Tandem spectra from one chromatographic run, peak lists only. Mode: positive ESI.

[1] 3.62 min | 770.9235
337.251 14
462.266 100
463.269 26
478.262 15
480.276 42
481.280 11
496.272 23
498.286 28
514.283 15
516.298 10

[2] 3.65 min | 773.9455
337.251 15
462.266 100
463.269 29
464.267 9
480.276 43
481.280 13
482.278 4
498.287 29
499.291 9
516.297 11

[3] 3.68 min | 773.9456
337.251 15
338.255 4
462.266 100
463.269 29
464.268 9
480.276 43
481.280 12
498.287 28
499.291 8
516.297 10

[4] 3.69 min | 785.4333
337.252 18
462.265 100
463.269 32
464.267 10
480.276 30
481.279 9
484.236 12
498.286 15
499.290 5
538.277 6

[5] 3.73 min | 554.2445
500.201 2
501.219 1
518.229 4
519.234 1
536.081 1
536.234 13
537.236 3
538.231 2
554.244 100

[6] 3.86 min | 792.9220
337.252 19
462.170 6
462.266 100
463.269 27
464.267 7
480.278 32
481.275 8
498.284 16
500.213 12
554.255 7

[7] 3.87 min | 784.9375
337.250 22
413.264 8
462.266 100
463.268 33
480.278 38
481.281 14
498.286 21
520.270 15
538.280 77
539.283 23

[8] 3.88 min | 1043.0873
462.267 100
463.266 25
480.276 83
481.280 26
498.287 85
499.290 28
516.299 58
538.281 87
1031.598 50
1032.600 34

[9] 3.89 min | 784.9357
337.254 21
462.267 100
463.268 29
480.278 39
481.283 11
498.287 23
502.257 9
520.269 20
538.281 86
539.283 21

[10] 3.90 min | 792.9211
337.251 17
462.267 100
463.267 29
464.265 9
480.278 31
481.278 9
498.292 11
500.210 12
518.220 7
554.248 7

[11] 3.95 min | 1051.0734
462.267 100
463.262 27
480.272 71
481.273 21
498.290 89
499.291 20
516.299 44
538.276 37
1031.599 28
1032.588 20

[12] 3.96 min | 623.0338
393.969 23
413.977 15
415.973 15
455.985 18
475.995 21
477.989 42
540.006 100
541.009 12
558.019 35
623.032 96

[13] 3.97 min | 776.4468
337.251 15
338.255 4
462.265 100
463.269 30
464.266 9
480.276 42
481.280 13
498.287 27
499.290 9
516.298 10

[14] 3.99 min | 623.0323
393.971 19
413.978 13
415.974 14
455.986 18
475.993 21
477.988 41
540.006 100
541.007 10
558.018 34
623.031 99

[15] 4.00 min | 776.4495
259.143 10
337.251 16
462.266 100
463.269 31
464.267 9
480.276 41
481.280 13
498.287 26
499.290 8
516.297 10

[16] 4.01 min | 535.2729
148.003 18
227.144 13
259.142 18
337.250 45
462.264 100
463.269 30
484.249 14
500.215 15
502.264 15
520.265 13

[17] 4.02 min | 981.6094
337.252 23
412.282 49
413.287 15
430.292 32
462.266 100
463.269 29
466.316 11
480.275 33
481.279 10
498.287 18

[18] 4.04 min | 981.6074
337.253 25
412.281 37
413.288 13
430.293 20
462.267 100
463.274 27
464.275 9
480.277 25
481.283 10
498.290 16

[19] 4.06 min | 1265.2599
462.259 39
480.275 53
498.289 100
499.298 22
516.259 32
516.302 75
517.305 24
1031.585 60
1032.602 38
1033.615 23

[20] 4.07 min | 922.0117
337.253 4
462.266 11
463.270 4
464.260 2
480.278 3
498.298 2
554.231 1
677.978 1
790.004 3
922.013 100

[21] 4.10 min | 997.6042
335.234 17
337.252 17
410.270 41
428.278 59
446.288 49
462.266 100
463.267 29
464.298 43
480.278 42
482.311 32

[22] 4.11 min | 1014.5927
462.265 51
463.269 17
464.286 18
480.275 54
481.278 17
482.310 18
498.287 100
499.290 29
500.291 9
516.298 32

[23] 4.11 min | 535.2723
148.004 23
337.252 36
395.256 11
413.265 17
462.267 100
463.268 29
480.274 12
484.245 23
500.213 16
502.261 19

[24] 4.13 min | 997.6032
337.249 21
410.266 29
428.278 36
446.289 32
462.266 100
463.270 28
464.298 35
480.274 37
482.309 17
498.288 24

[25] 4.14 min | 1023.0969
462.268 60
463.266 16
480.279 60
481.281 18
498.287 100
499.290 24
500.285 8
516.297 39
517.303 10
1013.591 9

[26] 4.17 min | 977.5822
337.252 21
426.259 8
462.267 100
463.270 33
464.251 5
464.276 7
480.277 30
481.278 9
498.284 19
516.294 6

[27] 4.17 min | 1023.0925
462.266 71
463.270 21
464.272 12
480.278 64
481.275 15
498.288 100
499.293 35
500.293 13
516.297 37
538.282 14

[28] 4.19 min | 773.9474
337.251 16
338.255 4
462.266 100
463.269 30
464.267 9
480.276 45
481.280 13
498.286 27
499.289 8
516.298 10

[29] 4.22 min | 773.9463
337.252 16
338.255 4
462.266 100
463.269 31
464.268 9
480.276 43
481.279 14
498.286 28
499.290 8
516.298 11

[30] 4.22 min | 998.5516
337.252 17
428.278 32
429.283 10
446.289 11
462.266 100
463.269 32
464.275 16
480.277 33
481.283 12
498.288 17

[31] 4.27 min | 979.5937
337.251 16
428.279 11
446.289 29
447.292 8
462.266 100
463.269 30
464.296 22
480.276 40
481.279 11
498.287 21

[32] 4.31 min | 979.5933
337.252 17
428.278 14
446.289 40
462.266 100
463.269 31
464.298 50
465.304 15
480.277 35
481.281 11
498.288 18

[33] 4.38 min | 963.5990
335.236 21
353.248 8
410.268 23
428.279 38
429.280 12
446.289 87
447.291 25
464.285 100
465.290 31
482.292 9

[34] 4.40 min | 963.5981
335.237 22
353.246 8
410.268 23
428.278 39
429.286 13
446.288 89
447.291 28
464.288 100
465.292 30
466.288 8

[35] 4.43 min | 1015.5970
337.249 15
462.266 100
463.270 31
464.280 86
465.286 23
480.277 43
481.280 12
482.292 14
498.289 26
522.287 11

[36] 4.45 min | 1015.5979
462.266 70
463.270 20
464.281 100
465.284 28
480.277 26
481.278 10
482.294 17
498.288 17
500.299 15
522.285 11

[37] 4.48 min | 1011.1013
462.263 26
464.282 100
465.286 29
480.277 23
482.291 46
498.286 25
500.302 78
501.304 18
522.286 68
523.291 20

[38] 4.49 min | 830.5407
135.115 3
229.164 3
339.270 11
340.265 5
428.280 4
464.282 100
465.284 27
466.291 4
482.287 8
500.316 5

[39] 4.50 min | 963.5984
335.236 14
410.268 29
411.272 8
428.278 24
446.289 14
464.283 100
465.286 29
466.284 8
482.292 16
500.303 13

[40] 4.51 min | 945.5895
317.222 7
335.235 25
410.270 68
411.271 18
428.277 12
446.289 11
464.280 100
465.285 25
482.294 12
500.307 8

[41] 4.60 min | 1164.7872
412.284 15
430.294 30
431.297 9
448.304 29
449.308 8
466.315 100
467.318 29
931.626 46
932.629 27
933.633 9

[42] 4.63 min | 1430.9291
430.294 16
448.303 20
466.315 92
467.319 25
500.302 27
931.629 25
932.630 16
965.615 100
966.621 60
967.617 21

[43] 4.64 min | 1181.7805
412.276 13
430.293 32
448.307 30
464.283 16
466.313 100
467.318 27
500.303 23
931.630 23
932.632 15
965.618 20

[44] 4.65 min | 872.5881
337.252 22
338.255 5
412.283 100
413.287 28
430.294 55
431.297 16
448.304 19
449.308 5
466.315 19
467.317 5

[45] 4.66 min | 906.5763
339.267 4
464.282 100
465.285 29
466.284 8
482.291 17
483.295 5
500.302 13
501.305 4

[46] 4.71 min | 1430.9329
430.295 17
448.305 21
466.315 92
467.320 29
500.305 28
931.627 26
932.631 16
965.616 100
966.619 59
967.623 24

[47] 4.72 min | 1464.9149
430.294 24
448.305 26
464.282 25
466.315 100
467.319 28
482.293 23
500.304 73
501.308 23
965.616 83
966.618 50

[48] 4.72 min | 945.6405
337.250 35
412.283 64
413.288 18
426.299 100
427.303 35
430.294 51
444.309 63
462.319 37
466.316 29
480.332 23

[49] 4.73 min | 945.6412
337.253 39
412.283 100
413.286 26
426.298 87
427.301 25
430.293 72
444.310 50
448.305 31
464.282 47
466.316 56

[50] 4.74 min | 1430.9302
430.291 17
448.304 21
466.316 100
467.319 29
500.304 34
931.627 25
932.635 16
965.617 99
966.618 60
967.617 22

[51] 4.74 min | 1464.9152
430.295 28
448.306 33
464.282 26
466.314 100
467.319 29
482.294 26
500.303 80
501.306 24
965.615 79
966.618 47

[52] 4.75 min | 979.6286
337.252 34
412.284 100
413.282 22
426.297 23
430.294 67
448.304 22
462.267 64
464.282 28
466.315 19
480.278 22

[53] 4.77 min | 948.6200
412.283 66
413.286 20
414.296 18
430.294 65
431.296 16
448.303 30
464.282 100
465.286 31
466.314 64
488.295 22

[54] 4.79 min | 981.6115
337.251 32
412.283 100
413.285 33
430.294 69
448.305 27
462.267 73
463.271 20
464.281 33
466.317 25
480.275 26

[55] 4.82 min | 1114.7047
337.251 20
338.258 5
412.283 100
413.286 28
430.294 71
431.297 19
448.303 27
449.307 9
466.317 24
467.317 6

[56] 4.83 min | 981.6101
337.252 37
412.284 100
413.285 31
426.298 27
430.294 69
448.304 30
462.266 80
464.279 24
466.315 23
480.277 28

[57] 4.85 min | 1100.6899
337.252 20
338.255 5
412.283 100
413.287 31
430.294 71
431.296 20
448.302 26
449.309 8
466.315 29
467.319 8

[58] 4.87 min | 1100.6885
337.252 18
412.283 100
413.286 29
430.294 71
431.297 23
448.303 27
457.329 29
459.344 11
466.314 27
633.362 16

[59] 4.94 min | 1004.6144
337.252 26
351.303 11
369.313 22
387.324 18
412.283 100
413.285 28
430.293 58
431.297 16
448.305 17
466.314 16

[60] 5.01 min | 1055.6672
355.263 25
373.269 16
411.325 30
414.296 100
415.303 43
429.331 52
430.326 16
432.304 30
433.316 13
605.358 14

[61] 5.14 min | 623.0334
393.971 21
413.977 13
415.971 14
455.988 18
475.994 23
477.989 35
540.006 100
541.008 12
558.015 34
623.030 92

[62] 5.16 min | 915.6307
337.252 24
356.295 15
412.283 100
413.286 32
414.298 100
415.303 27
430.294 59
431.298 17
432.310 23
448.306 19

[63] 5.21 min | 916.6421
337.251 6
339.266 7
412.282 26
413.289 9
414.299 100
415.302 30
430.293 14
432.310 26
433.310 7
450.320 18

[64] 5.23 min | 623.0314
393.969 18
413.980 14
415.972 14
455.987 21
475.993 23
477.989 37
540.006 100
541.008 11
558.016 34
623.032 98

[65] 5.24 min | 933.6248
339.267 7
412.284 8
414.299 100
415.301 27
416.307 5
430.294 5
432.309 24
433.312 7
450.320 11
466.296 16

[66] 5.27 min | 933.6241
339.267 7
412.280 10
414.298 100
415.303 27
430.296 6
432.309 22
433.312 5
450.317 10
466.300 14
467.303 5

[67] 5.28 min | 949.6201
337.251 23
412.284 100
413.287 30
414.297 11
428.315 31
430.295 58
431.297 21
448.303 18
466.307 32
467.305 12

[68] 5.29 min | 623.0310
393.970 19
413.975 14
415.973 12
455.987 15
475.993 21
477.988 36
540.006 90
541.010 11
558.019 31
623.032 100

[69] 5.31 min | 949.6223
337.252 21
412.285 100
413.287 25
414.292 13
428.317 18
430.293 60
431.298 17
448.303 23
466.308 27
488.302 11

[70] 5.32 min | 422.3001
104.107 48
125.000 24
184.073 100
209.133 10
225.161 8
227.139 7
317.228 8
335.239 12
353.248 8
422.306 10

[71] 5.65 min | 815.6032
227.145 3
319.241 4
337.251 8
357.276 5
369.277 100
370.281 25
371.284 4
387.286 43
388.290 12
421.232 2

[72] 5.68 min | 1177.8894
177.158 6
339.258 6
357.279 100
358.278 24
359.288 4
369.316 6
375.287 18
393.285 3
641.358 7
785.589 4

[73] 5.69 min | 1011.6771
177.164 49
189.165 12
203.182 11
339.270 8
355.264 7
357.278 100
358.279 23
397.348 8
425.339 24
426.343 8

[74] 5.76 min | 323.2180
107.087 10
121.062 12
131.069 8
133.100 12
149.125 9
161.092 10
165.090 8
173.129 8
275.206 8
323.218 100

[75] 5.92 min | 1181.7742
233.190 18
379.336 14
397.344 100
398.348 29
415.355 33
416.357 10
573.378 17
574.380 6
591.387 23
592.391 9

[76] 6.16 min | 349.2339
109.099 7
121.099 6
129.066 7
133.097 7
149.095 7
171.077 6
171.118 6
195.101 7
347.218 11
349.234 100

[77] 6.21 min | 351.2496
179.074 15
184.055 8
184.081 19
195.102 17
259.171 12
264.276 13
319.232 8
349.145 8
349.234 92
351.249 100

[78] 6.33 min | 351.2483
117.071 3
151.111 2
161.136 3
184.079 6
195.098 2
209.116 3
235.132 3
349.166 5
349.233 44
351.247 100

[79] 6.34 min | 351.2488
107.054 1
131.043 1
171.113 1
183.120 1
184.072 3
185.143 1
264.253 1
318.213 1
349.235 9
351.248 100

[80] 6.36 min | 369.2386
105.071 74
117.074 73
119.083 81
121.100 72
145.099 93
147.116 84
186.128 61
353.171 67
353.204 100
369.241 100

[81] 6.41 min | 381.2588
95.083 4
135.122 5
187.116 4
215.175 6
247.077 4
331.228 10
363.214 5
363.238 6
379.246 19
381.258 100

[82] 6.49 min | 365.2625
151.038 41
153.055 6
195.098 15
209.117 14
247.083 5
251.128 5
265.100 5
265.139 9
363.214 40
365.265 100

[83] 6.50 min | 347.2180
107.084 12
109.103 15
121.097 10
133.103 11
153.126 8
169.124 7
173.129 9
261.222 10
279.247 8
347.216 100

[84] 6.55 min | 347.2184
95.086 8
119.088 13
121.105 8
123.119 10
133.102 12
135.108 9
173.133 8
175.142 8
187.145 9
347.220 100

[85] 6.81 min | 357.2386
107.088 8
129.070 11
161.131 9
181.129 9
183.120 9
206.122 11
326.245 17
355.228 10
355.264 9
357.236 100

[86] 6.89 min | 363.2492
117.069 6
147.118 9
149.132 6
163.097 8
209.121 8
251.130 8
317.178 6
330.247 10
361.232 7
363.252 100

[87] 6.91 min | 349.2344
124.999 9
145.105 8
184.074 31
221.111 27
235.134 6
261.150 22
264.262 8
303.189 10
347.182 10
349.236 100

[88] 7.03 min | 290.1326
119.084 11
223.086 13
230.095 38
237.123 11
238.108 15
238.120 17
246.109 12
251.120 18
252.125 100
253.118 44

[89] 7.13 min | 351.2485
184.075 51
191.142 10
221.120 13
235.130 100
249.141 29
263.165 17
264.267 30
310.255 11
313.205 10
351.248 12

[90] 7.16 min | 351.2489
184.070 17
221.114 100
222.118 12
235.129 45
236.136 6
249.142 10
263.161 5
264.268 16
310.276 11
311.280 5

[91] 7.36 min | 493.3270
147.111 1
177.091 1
184.072 2
209.115 1
239.137 1
436.262 2
490.300 1
491.328 1
491.361 1
493.327 100

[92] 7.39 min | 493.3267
135.119 2
151.147 2
184.077 5
217.196 2
349.239 2
436.256 4
437.263 2
466.225 2
491.334 2
493.326 100

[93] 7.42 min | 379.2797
95.090 4
97.103 4
115.036 4
138.073 4
139.080 7
165.096 4
303.205 4
377.171 5
377.272 14
379.282 100

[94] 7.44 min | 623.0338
393.971 31
413.972 13
415.970 19
455.991 24
475.993 25
477.989 41
540.006 100
541.010 15
558.020 40
623.029 82

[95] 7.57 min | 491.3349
194.089 11
207.099 47
208.103 10
235.127 10
263.166 24
277.176 11
457.257 11
488.292 33
489.305 30
491.332 100

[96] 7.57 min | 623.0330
311.145 21
393.970 20
415.972 15
455.987 20
475.987 20
477.990 39
540.004 81
541.007 14
558.020 32
623.034 100

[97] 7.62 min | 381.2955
123.084 9
143.003 8
167.017 7
189.006 13
191.005 8
203.001 7
217.038 10
249.147 22
379.262 17
381.292 100

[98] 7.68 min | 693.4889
209.114 83
235.129 28
251.125 41
265.140 100
295.149 96
333.239 52
335.253 84
349.231 48
365.229 26
693.479 30

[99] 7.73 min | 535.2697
148.009 5
181.084 5
225.108 46
331.227 18
333.242 5
335.254 10
463.287 6
476.245 5
533.343 49
535.268 100

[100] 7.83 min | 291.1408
218.131 81
226.128 31
231.118 28
232.128 23
238.126 40
239.137 65
240.126 50
245.118 59
247.132 36
252.126 100

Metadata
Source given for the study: animalia
Mass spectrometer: maXis
Preparation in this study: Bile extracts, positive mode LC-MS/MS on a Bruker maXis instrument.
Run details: method: positive mode LC-MS/MS, maXis; material: bile
Data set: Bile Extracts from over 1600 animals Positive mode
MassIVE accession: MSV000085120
